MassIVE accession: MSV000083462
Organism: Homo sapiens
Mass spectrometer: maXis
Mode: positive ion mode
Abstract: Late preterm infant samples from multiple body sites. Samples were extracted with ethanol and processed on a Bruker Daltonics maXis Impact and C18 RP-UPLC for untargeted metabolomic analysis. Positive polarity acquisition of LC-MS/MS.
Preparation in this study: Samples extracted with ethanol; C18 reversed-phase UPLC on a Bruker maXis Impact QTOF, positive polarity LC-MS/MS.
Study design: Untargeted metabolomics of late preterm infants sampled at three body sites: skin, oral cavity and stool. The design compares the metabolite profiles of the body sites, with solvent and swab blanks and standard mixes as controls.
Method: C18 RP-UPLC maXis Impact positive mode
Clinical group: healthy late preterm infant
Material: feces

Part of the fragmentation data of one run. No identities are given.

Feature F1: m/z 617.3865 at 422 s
ProductMz,rel_int
89.0617,6
121.0676,5
133.0891,9
144.0806,3
147.0842,2
165.0946,2
166.0945,3
177.1165,4
247.2116,6
291.2380,3
319.2310,86
320.2341,16
321.2372,2
393.9781,3
407.2134,2
413.9841,2
451.2407,3
455.9946,2
476.0024,3
477.9966,5
495.2647,2
540.0164,13
558.0269,5
614.3742,13
614.8759,9
615.3759,6
617.3834,100

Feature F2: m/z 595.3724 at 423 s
ProductMz,rel_int
85.1042,1
87.0468,1
89.0621,6
102.0705,1
121.0678,5
124.0835,2
133.0893,8
144.0803,3
147.0835,2
149.0990,2
165.0947,2
166.0941,2
169.1260,2
177.1159,4
188.1076,1
221.1438,1
247.2110,6
248.2153,2
279.2380,4
291.2380,3
297.2484,4
407.2124,3
451.2392,3
495.2642,2
592.3606,13
592.8621,9
593.3639,5
595.3696,100

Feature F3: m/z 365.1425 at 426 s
ProductMz,rel_int
89.0620,5
105.0361,5
163.0777,4
183.1418,4
241.2209,4
243.1046,6
353.2117,7
363.2538,9
365.1437,100

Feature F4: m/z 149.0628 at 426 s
ProductMz,rel_int
77.0414,20
95.0517,30
105.0370,100
106.0369,6
149.0604,11

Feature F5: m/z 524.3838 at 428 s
ProductMz,rel_int
86.0990,4
104.1100,23
125.0032,5
184.0777,100
185.0809,7
258.1165,3
341.3128,8
506.3724,5
524.3834,24

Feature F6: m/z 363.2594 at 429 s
ProductMz,rel_int
89.0618,9
105.0364,17
106.0389,5
133.0867,4
149.1362,4
163.0790,19
164.0819,6
223.1363,5
233.0770,7
243.1019,6
251.0862,9
273.1106,4
277.1053,4
322.2847,4
340.2270,4
361.2278,8
363.2586,100

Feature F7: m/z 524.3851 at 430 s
ProductMz,rel_int
86.0996,5
104.1103,24
125.0031,5
184.0783,100
185.0811,6
258.1170,3
341.3144,8
506.3735,4
524.3853,20

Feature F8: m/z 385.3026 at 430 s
ProductMz,rel_int
130.0517,1
135.1180,1
151.0787,1
175.1512,1
183.0851,1
207.0620,1
233.0744,1
251.0870,2
271.1369,1
277.1020,2
321.1324,1
362.2451,1
383.2487,1
385.3030,100

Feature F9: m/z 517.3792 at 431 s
ProductMz,rel_int
85.1045,2
89.0632,4
121.0690,2
131.0746,1
133.0901,8
144.0817,2
165.0921,1
166.0959,2
177.1161,4
184.0780,1
221.1464,1
251.0883,1
289.1709,1
333.1957,1
375.2079,1
419.2365,1
449.1844,1
494.3298,1
515.3394,3
515.3771,2
517.3846,100

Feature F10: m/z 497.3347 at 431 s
ProductMz,rel_int
71.0886,2
85.1043,2
87.0471,1
89.0627,9
95.0896,1
98.9873,1
102.0710,1
133.0899,9
155.0152,4
177.1176,6
184.0776,5
241.2236,4
251.0889,2
289.1700,1
321.1277,1
333.1974,1
415.2905,2
433.2086,1
472.3096,2
481.2734,1
494.3239,19
494.8271,17
495.3270,7
495.8259,1
497.3343,100

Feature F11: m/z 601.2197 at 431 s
ProductMz,rel_int
89.0630,2
105.0368,1
121.0690,1
133.0904,3
149.0633,1
163.0795,1
177.1168,2
233.0846,23
234.0878,2
261.1152,1
261.2279,1
265.2600,1
283.2690,1
319.2345,1
341.3142,3
365.1476,1
381.1049,26
382.1074,5
383.1097,1
421.1341,1
479.1805,3
480.1870,1
598.4062,1
599.3689,1
599.4282,1
601.2203,100

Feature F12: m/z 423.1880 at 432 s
ProductMz,rel_int
85.0312,4
85.1021,1
89.0635,3
95.0880,1
99.1188,1
105.0369,2
109.1071,1
121.1050,1
162.9852,1
177.1191,2
180.9915,1
239.1569,2
274.1850,4
294.1451,1
301.0998,2
301.1494,32
302.1511,6
303.1505,1
335.1994,2
353.2106,7
357.2382,1
371.2182,10
372.2230,3
420.2098,1
420.2903,22
421.2290,1
421.2928,6
423.1889,100

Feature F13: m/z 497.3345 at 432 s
ProductMz,rel_int
71.0894,1
80.0588,1
85.1043,2
87.0478,2
89.0626,9
124.0829,1
133.0895,9
144.0800,2
177.1182,6
184.0780,3
221.1418,2
241.2227,3
251.0879,1
289.1660,1
333.1960,2
371.2196,1
375.2074,2
419.2318,1
472.3105,1
472.8147,2
494.3249,21
494.8268,16
495.3260,8
495.8273,2
497.3336,100

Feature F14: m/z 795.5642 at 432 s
ProductMz,rel_int
133.0900,1
177.1177,1
264.2769,2
265.2793,1
518.5078,1
536.5144,1
698.5764,1
792.6176,1
793.5513,3
795.5654,100

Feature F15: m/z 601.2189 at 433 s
ProductMz,rel_int
85.1035,1
89.0630,2
105.0362,1
121.0674,1
133.0894,3
149.0648,1
163.0796,1
171.0466,1
177.1177,2
233.0838,17
234.0861,2
261.1163,1
261.2278,1
341.3132,1
365.1458,1
381.1035,19
382.1071,4
383.1073,1
409.1348,1
421.1382,1
479.1803,12
480.1822,3
481.1870,1
599.3724,1
601.2189,100

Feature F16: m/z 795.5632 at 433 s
ProductMz,rel_int
133.0895,1
264.2748,2
518.5057,1
536.5189,1
698.5743,1
792.6161,1
793.5469,2
795.5640,100

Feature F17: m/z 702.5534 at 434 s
ProductMz,rel_int
71.0890,6
85.1047,8
87.0470,5
89.0626,42
99.1204,5
113.1354,9
117.0938,6
127.1527,4
131.0737,3
133.0894,100
134.0928,7
161.1213,4
177.1167,56
178.1193,5
184.0789,4
221.1436,16
227.2422,4
265.1697,6
271.2703,5
283.1850,4
309.1978,4
315.2968,9
363.2607,9
365.1464,10
503.3165,7
685.5247,25
686.5296,9
702.5534,45

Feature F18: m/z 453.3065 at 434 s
ProductMz,rel_int
71.0891,2
73.0314,2
80.0573,3
85.1037,4
89.0624,14
90.0643,2
102.0697,3
105.0381,2
123.1219,2
133.0891,19
135.1195,2
177.1179,6
201.1683,2
205.0976,2
207.0612,3
227.1097,2
233.0671,2
251.0863,8
277.1049,5
365.1551,2
428.2772,2
429.2946,2
433.3431,2
450.2953,58
450.7973,45
451.2982,16
451.7997,4
453.3047,100

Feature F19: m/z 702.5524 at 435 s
ProductMz,rel_int
71.0883,5
85.1042,10
87.0467,7
89.0622,45
99.1193,4
111.1195,6
113.1361,8
117.0938,8
127.1521,7
131.0733,4
133.0892,100
134.0925,6
175.1022,4
177.1163,53
178.1197,4
183.2152,4
221.1433,13
227.2415,4
265.1704,5
271.2688,5
309.1962,3
315.2964,8
363.2603,3
365.1460,7
503.3158,9
685.5248,23
686.5267,9
702.5516,41

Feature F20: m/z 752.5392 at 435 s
ProductMz,rel_int
749.5162,2
750.5248,1
752.5389,100

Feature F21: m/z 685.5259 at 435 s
ProductMz,rel_int
71.0884,4
85.1036,13
87.0471,8
89.0628,51
99.1196,5
111.1175,5
113.1353,7
117.0935,11
125.1350,3
127.1518,5
131.0732,5
133.0896,100
134.0925,7
175.0998,3
177.1166,48
178.1203,6
183.2161,5
221.1446,11
227.2409,3
315.2989,4
362.2397,3
371.2329,3
384.2563,3
450.2974,3
503.3169,3
682.4592,3
683.4504,16
685.5225,4

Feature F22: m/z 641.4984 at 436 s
ProductMz,rel_int
71.0885,5
85.1041,14
89.0626,55
90.0652,3
97.1052,3
99.1198,7
111.1201,4
113.1352,5
117.0939,6
125.1358,4
127.1507,5
131.0745,3
133.0894,100
134.0934,7
149.0636,3
175.1006,4
177.1163,43
183.2147,4
221.1449,7
265.1712,3
271.2673,3
315.2968,3
340.2259,3
406.7666,3
443.3625,3
459.2861,5
638.4222,3
639.4200,17

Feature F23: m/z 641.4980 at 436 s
ProductMz,rel_int
71.0895,6
85.1044,14
87.0459,6
89.0627,67
99.1203,3
111.1195,4
113.1352,6
117.0946,8
127.1515,3
131.0735,5
133.0890,100
134.0932,5
144.0798,3
163.0802,5
175.1008,4
177.1161,52
178.1201,4
221.1427,12
239.1543,2
265.1723,4
271.2686,4
315.2971,4
340.2285,3
362.2393,2
406.2680,5
459.2883,5
639.4221,13
641.4934,3

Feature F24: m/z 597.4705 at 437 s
ProductMz,rel_int
71.0883,6
85.1044,18
89.0624,52
90.0655,5
99.1194,6
105.0371,4
111.1192,5
113.1357,4
117.0934,3
127.1517,4
133.0893,100
134.0923,6
149.0641,12
163.0776,11
175.1015,4
177.1165,40
221.1422,7
233.0835,15
283.1813,3
315.3025,4
341.3105,3
362.2400,5
371.2354,4
381.1027,16
415.2643,4
479.1785,8
595.3924,18
597.4660,4

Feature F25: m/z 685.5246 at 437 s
ProductMz,rel_int
71.0877,7
85.1033,12
87.0475,5
89.0626,54
111.1186,3
113.1359,7
117.0937,8
125.1359,4
127.1511,7
131.0725,4
133.0891,100
134.0939,7
175.1020,6
177.1165,50
178.1205,4
183.2156,4
221.1422,11
227.2432,4
265.1707,7
271.2710,5
315.2955,5
362.2404,3
384.2535,5
450.2952,4
503.3185,5
651.3882,3
683.4440,5
685.5234,4

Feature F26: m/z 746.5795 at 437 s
ProductMz,rel_int
71.0890,5
85.1040,12
87.0472,6
89.0624,45
99.1204,6
111.1202,4
113.1349,7
117.0942,8
127.1513,7
131.0733,6
133.0892,100
134.0917,5
135.1032,3
175.1002,5
177.1163,56
178.1196,5
183.2155,6
221.1435,18
227.2423,6
265.1706,8
271.2678,8
309.1970,5
315.2957,10
353.2222,3
547.3455,8
729.5532,27
730.5569,10
746.5793,62

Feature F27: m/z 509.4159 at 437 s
ProductMz,rel_int
71.0888,7
85.1041,27
89.0627,73
97.1026,5
99.1206,4
107.0722,4
111.1188,4
113.1356,5
117.0909,3
127.1489,5
133.0893,100
134.0924,7
144.0798,4
155.0179,3
177.1162,41
239.1580,6
274.1898,4
283.1824,5
289.1688,5
318.2127,5
327.2111,12
333.1962,9
340.2252,8
340.7274,6
415.1924,4
433.2071,4
489.2247,3
507.3409,61

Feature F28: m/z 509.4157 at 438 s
ProductMz,rel_int
71.0887,13
85.1041,22
87.0472,4
89.0626,74
90.0659,4
97.1050,5
104.1107,7
107.0743,3
111.1189,5
113.1345,4
117.0947,4
125.0995,3
133.0891,100
134.0918,4
177.1163,36
178.1186,4
183.2141,3
184.0780,6
221.1414,7
239.1543,6
274.1872,6
283.1816,9
327.2065,5
333.1975,6
340.2270,10
375.2093,4
377.2201,3
507.3402,33

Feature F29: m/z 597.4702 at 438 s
ProductMz,rel_int
71.0878,7
85.1039,18
89.0627,67
99.1196,5
107.0735,3
111.1194,4
113.1354,6
117.0939,7
127.1513,4
131.0747,3
133.0889,100
134.0924,8
177.1166,45
178.1190,4
183.2155,5
221.1445,5
271.2682,4
315.2946,3
318.2128,3
340.2262,3
340.7252,3
341.3142,3
362.2404,4
371.2340,3
384.2527,3
415.2616,6
595.3921,6
597.4679,4

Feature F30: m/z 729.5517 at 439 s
ProductMz,rel_int
71.0882,5
85.1041,10
87.0468,5
89.0624,45
90.0664,3
97.1042,3
99.1188,5
113.1352,6
117.0934,8
127.1509,6
131.0727,4
133.0892,100
134.0920,6
175.1009,4
177.1167,40
178.1194,4
183.2154,7
221.1423,8
227.2429,4
271.2708,4
315.2970,6
384.2523,3
406.2660,3
547.3465,3
680.4486,3
695.4214,4
726.4844,3
729.5458,3

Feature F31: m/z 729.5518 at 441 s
ProductMz,rel_int
71.0885,3
85.1042,12
87.0467,5
89.0629,58
99.1191,4
113.1353,9
117.0938,8
127.1507,8
131.0735,7
133.0893,100
134.0934,6
141.1679,3
161.1208,4
175.1008,3
177.1165,46
178.1185,4
183.2143,13
184.0794,4
221.1425,11
227.2422,5
265.1701,6
271.2693,4
315.2958,5
384.2542,3
459.3034,3
695.4130,5
726.4905,3
729.5497,4

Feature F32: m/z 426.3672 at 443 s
ProductMz,rel_int
85.0312,97
85.1043,3
86.0339,5
89.0631,9
93.0726,3
95.0883,2
107.0878,3
109.1034,3
111.1217,2
121.1052,2
133.0896,6
135.1195,4
139.1153,3
144.1054,18
149.1360,2
177.1156,2
233.0735,3
247.2487,3
251.0857,5
255.1648,2
265.2585,4
274.1862,3
277.1030,3
309.2872,12
367.2928,11
406.2673,3
406.7709,2
426.3677,100

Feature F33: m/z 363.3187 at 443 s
ProductMz,rel_int
71.0879,10
85.1026,17
89.0618,100
133.0887,56
145.0227,9
147.1220,8
151.1022,10
163.0323,18
177.1161,18
181.0429,16
183.0815,8
189.0482,17
195.1265,24
205.0967,11
207.0590,39
227.1056,8
230.1621,9
233.0719,33
234.0735,7
249.1283,12
251.0861,80
271.1389,13
277.1031,51
303.1177,14
321.1324,26
340.2292,34
340.7256,9
347.1511,11

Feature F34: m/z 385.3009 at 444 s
ProductMz,rel_int
161.0697,1
181.0434,1
189.0486,1
207.0578,2
225.0715,1
227.1089,1
233.0742,1
249.1210,1
251.0859,4
277.1005,2
293.1518,1
321.1283,1
362.2414,2
362.7446,1
365.1615,1
385.3009,100

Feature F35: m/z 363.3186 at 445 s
ProductMz,rel_int
85.1036,10
89.0631,52
133.0897,23
145.0214,11
161.0696,21
163.0302,14
174.0757,12
181.0423,13
183.0822,24
189.0462,15
195.1278,10
196.0916,11
205.0934,15
207.0584,57
225.0686,18
227.1105,10
233.0749,55
249.1247,10
251.0845,100
259.0910,11
271.1354,15
277.1033,77
303.1154,17
321.1303,34
340.2263,59
340.7264,24
341.2312,11
345.2373,12

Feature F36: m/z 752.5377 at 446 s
ProductMz,rel_int
751.5347,100
752.5385,37

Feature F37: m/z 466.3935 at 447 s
ProductMz,rel_int
71.0886,13
83.0891,3
85.1045,28
87.0465,5
89.0622,83
90.0651,7
97.1034,3
99.1193,4
111.1194,4
113.1369,3
127.1520,6
133.0887,100
134.0918,4
151.0991,5
177.1163,26
178.1212,3
195.1276,7
221.1445,4
239.1562,9
252.1707,3
283.1825,12
296.1989,6
318.2125,17
318.7101,5
333.1909,5
403.3300,5
431.2560,3
463.3181,3

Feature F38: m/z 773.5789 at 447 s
ProductMz,rel_int
71.0895,5
85.1035,11
87.0466,7
89.0625,62
111.1197,4
113.1349,7
117.0954,7
127.1520,10
131.0744,9
133.0893,100
134.0939,7
161.1216,6
175.1000,7
177.1165,56
183.2150,15
221.1441,10
227.2409,6
265.1708,5
271.2686,9
315.2950,7
450.2968,4
472.3119,4
591.3772,5
707.5080,4
724.4802,5
739.4474,13
740.4576,4
773.5839,4

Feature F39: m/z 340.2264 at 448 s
ProductMz,rel_int
95.0877,7
105.0366,36
142.1618,10
154.1262,7
161.0691,8
163.0312,12
163.0791,29
172.1367,7
181.0434,8
183.0814,9
189.0472,7
205.0933,6
207.0589,21
225.0698,7
227.1098,8
233.0759,16
249.1223,7
251.0854,34
277.1016,21
280.2695,55
281.2736,11
293.2150,8
298.2808,92
299.2822,14
318.2148,13
318.7164,6
321.1291,10
340.2267,100

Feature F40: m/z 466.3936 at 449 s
ProductMz,rel_int
71.0883,13
85.1036,29
89.0625,99
90.0652,6
97.1034,5
133.0888,100
134.0925,5
141.1670,5
151.0995,7
152.9985,12
161.0687,6
162.9847,11
177.1163,33
180.9941,83
182.0012,5
195.1261,7
199.0047,10
237.0577,9
239.1545,7
251.0908,5
252.1723,27
277.0974,5
283.1810,18
284.1851,5
296.1991,10
318.2139,12
321.1302,5
333.1988,11

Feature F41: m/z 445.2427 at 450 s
ProductMz,rel_int
179.0723,4
259.0404,3
315.1045,4
333.1155,2
389.1788,5
443.3447,100
445.2427,11

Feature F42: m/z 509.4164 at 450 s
ProductMz,rel_int
71.0895,12
85.1041,21
89.0623,88
90.0665,7
99.1188,7
107.0732,4
113.1362,4
127.1507,5
133.0893,100
134.0918,8
177.1163,33
178.1192,5
180.9949,4
183.2147,9
195.1274,4
205.0961,4
221.1416,4
239.1546,6
274.1878,7
283.1816,7
296.2004,95
296.7027,27
297.2030,8
327.2088,8
341.3132,5
367.0919,4
441.1663,4
507.3157,7

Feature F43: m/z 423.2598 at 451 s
ProductMz,rel_int
89.0622,2
134.9874,11
152.9984,52
162.9830,37
180.9939,100
181.9972,4
199.0045,17
237.0578,4

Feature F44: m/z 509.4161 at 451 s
ProductMz,rel_int
71.0887,11
85.1039,21
87.0466,4
89.0625,98
90.0657,6
97.1040,3
99.1191,6
107.0742,4
113.1370,5
117.0918,5
127.1514,4
133.0895,100
134.0935,11
141.1678,3
177.1162,34
178.1197,3
183.2145,9
221.1447,4
239.1550,3
274.1885,7
283.1801,6
296.1995,41
296.7018,17
318.2110,3
327.2072,9
341.3125,3
475.2827,3
507.3225,6

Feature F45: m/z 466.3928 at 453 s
ProductMz,rel_int
71.0883,8
83.0903,3
85.1029,23
87.0480,4
89.0623,100
90.0660,3
99.1190,7
107.0722,4
111.1183,4
113.1348,6
117.0942,4
133.0890,95
134.0920,6
149.1374,3
161.0673,3
177.1166,35
178.1192,4
180.9933,13
183.2158,6
195.1267,5
239.1517,4
252.1708,11
274.1842,4
283.1799,15
284.1854,3
296.2003,3
399.3395,3
431.2543,4

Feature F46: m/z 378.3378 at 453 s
ProductMz,rel_int
71.0889,11
85.1043,31
89.0626,100
90.0654,11
93.0735,5
95.0886,4
97.1077,5
105.0729,4
107.0751,7
121.1047,5
133.0887,81
134.0930,9
135.1181,3
143.0933,3
145.1048,14
147.1214,5
151.0999,11
152.1042,5
157.1053,4
159.1210,7
161.1357,5
177.1150,8
187.1577,3
195.1272,31
196.1318,9
269.2299,6
287.2424,3
338.2282,3

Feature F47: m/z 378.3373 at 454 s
ProductMz,rel_int
71.0886,21
85.1037,30
87.0461,3
89.0624,100
90.0640,3
93.0719,4
95.0901,6
107.0728,9
119.0911,3
125.0993,3
129.0558,3
131.0851,4
133.0886,43
134.0914,5
145.1017,4
147.1223,5
149.0594,3
151.1006,16
152.1059,3
159.1207,3
177.1163,7
195.1263,38
335.1738,8

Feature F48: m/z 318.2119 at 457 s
ProductMz,rel_int
105.0361,24
106.0380,9
139.0544,8
145.0218,8
148.0600,11
149.0628,73
150.0656,61
161.0698,14
163.0313,23
181.0422,12
183.0811,24
189.0466,11
205.0938,18
207.0587,34
225.0661,16
227.1083,16
231.0594,5
233.0731,33
251.0864,51
252.0903,7
252.1704,5
275.1917,6
277.0997,33
295.1154,6
296.2047,10
301.2118,5
303.1143,5
318.2120,100

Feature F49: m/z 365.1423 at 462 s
ProductMz,rel_int
89.0625,4
105.0344,4
109.1020,4
151.0987,3
243.1011,5
251.0872,8
317.1812,14
318.1845,3
335.1935,23
345.2334,3
362.7372,5
363.2623,4
365.1429,100

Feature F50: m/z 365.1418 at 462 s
ProductMz,rel_int
174.9944,3
207.0553,3
243.1054,6
277.1056,3
317.1862,9
319.1664,5
335.1962,22
336.1991,6
362.2457,3
363.2558,8
365.1423,100

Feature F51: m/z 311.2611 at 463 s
ProductMz,rel_int
105.0349,36
107.0870,7
135.1189,5
149.0628,100
237.1840,6
303.1910,10
311.2612,49
